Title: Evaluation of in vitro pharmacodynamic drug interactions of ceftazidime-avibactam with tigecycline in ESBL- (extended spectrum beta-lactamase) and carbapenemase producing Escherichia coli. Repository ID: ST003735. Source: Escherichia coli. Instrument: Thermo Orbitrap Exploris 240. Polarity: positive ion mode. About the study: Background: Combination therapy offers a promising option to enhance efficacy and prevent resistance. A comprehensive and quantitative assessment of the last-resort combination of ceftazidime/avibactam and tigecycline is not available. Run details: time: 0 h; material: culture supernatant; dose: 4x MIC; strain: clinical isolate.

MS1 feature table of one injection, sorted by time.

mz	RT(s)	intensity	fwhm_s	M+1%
332.1812	562	1.9e6	6	20
444.3175	562	1.8e6	10	24
724.3725	562	1.1e6	8	34
325.1502	562	1.0e6	14	17
183.1126	562	9.0e5	7	-
269.1103	562	6.5e5	7	-
182.0922	563	5.3e6	11	8
199.1075	563	1.7e6	11	-
249.0980	563	1.1e6	10	-
581.2953	563	8.8e5	8	32
685.3501	563	6.2e5	10	40
86.0963	565	7.2e6	6	-
289.0903	565	8.7e5	11	-
482.2351	565	7.1e5	7	-
74.0235	566	7.9e5	7	-
386.2030	567	1.4e6	11	24
188.0350	567	1.1e6	14	-
198.1235	567	7.4e5	13	-
393.2492	567	3.6e6	7	26
265.1292	567	2.7e6	10	14
467.2607	567	1.5e6	6	18
487.2029	567	1.2e6	6	-
303.1447	567	9.7e5	13	-
287.1478	567	9.4e5	8	-
456.3175	567	9.2e5	13	38
811.3925	567	6.9e5	9	30
279.1448	568	4.7e6	9	15
149.0265	568	1.7e6	12	-
487.2392	568	7.8e5	14	-
538.2135	568	6.3e5	8	31
70.0650	569	7.7e6	109	5
72.0806	569	4.0e6	6	-
304.1499	569	1.7e6	7	-
476.2822	569	8.5e5	8	16
345.1764	570	2.4e6	8	18
440.2246	571	1.8e6	8	16
431.2131	571	1.5e6	18	20
72.0806	572	4.6e6	5	-
74.0599	572	3.3e6	7	-
368.1924	572	1.3e6	8	-
75.0261	572	1.2e6	13	-
183.1125	572	1.1e6	6	-
269.1104	572	7.5e5	5	-
375.1692	572	6.4e5	8	21
222.0758	572	6.2e5	6	-
104.0527	573	6.5e5	26	-
261.0900	574	4.3e6	6	14
301.0824	574	1.2e6	12	10
74.0235	574	9.4e5	9	-
495.2554	574	8.5e5	16	30
365.1050	574	7.1e5	6	-
449.2138	575	2.9e6	6	22
373.2553	575	2.5e6	10	14
487.2027	575	8.3e5	9	23
642.3082	575	8.0e5	10	35
244.1289	576	4.0e6	12	12
465.2007	576	3.2e6	12	21
558.2873	576	2.6e6	9	30
189.1231	576	2.2e6	96	11
302.1818	576	1.4e6	10	20
506.2965	576	1.0e6	20	34
459.2445	576	7.3e5	10	-
86.0962	577	6.5e6	8	-
180.0864	577	2.0e6	7	7
553.8004	577	1.8e6	25	65
362.1917	577	1.3e6	10	-
652.2925	577	8.8e5	10	24
122.0782	577	7.5e5	18	-
122.0845	578	8.8e5	5	-
265.0849	579	1.6e6	7	-
303.1295	579	6.4e5	10	-
74.0599	579	2.9e6	11	-
736.3609	579	2.4e6	16	39
488.2343	579	1.2e6	8	20
543.2763	579	8.2e5	12	-
721.3135	579	7.5e5	9	36
656.3236	579	6.7e5	12	36
403.2181	579	6.6e5	10	-
239.1023	580	2.7e6	8	13
355.1971	580	2.2e6	12	18
244.1653	580	1.7e6	14	14
104.0527	580	6.7e5	17	-
86.0962	581	6.2e6	5	-
118.0860	582	7.0e6	4	-
72.0806	582	6.0e6	7	-
416.2134	582	1.1e6	9	-
289.1501	582	6.4e5	13	-
72.0806	584	6.9e6	13	6
318.1654	584	2.7e6	13	16
227.1388	584	9.5e5	20	-
501.3135	584	8.5e5	9	23
86.0962	585	6.4e6	6	-
340.1866	585	2.4e6	11	21
241.1180	585	1.1e6	7	-
259.1416	585	9.6e5	7	-
575.3020	585	8.0e5	6	-
90.0548	586	7.2e6	13	-
150.0580	586	5.0e6	6	-
206.1020	586	1.2e6	8	-
133.1050	586	1.2e6	249	-
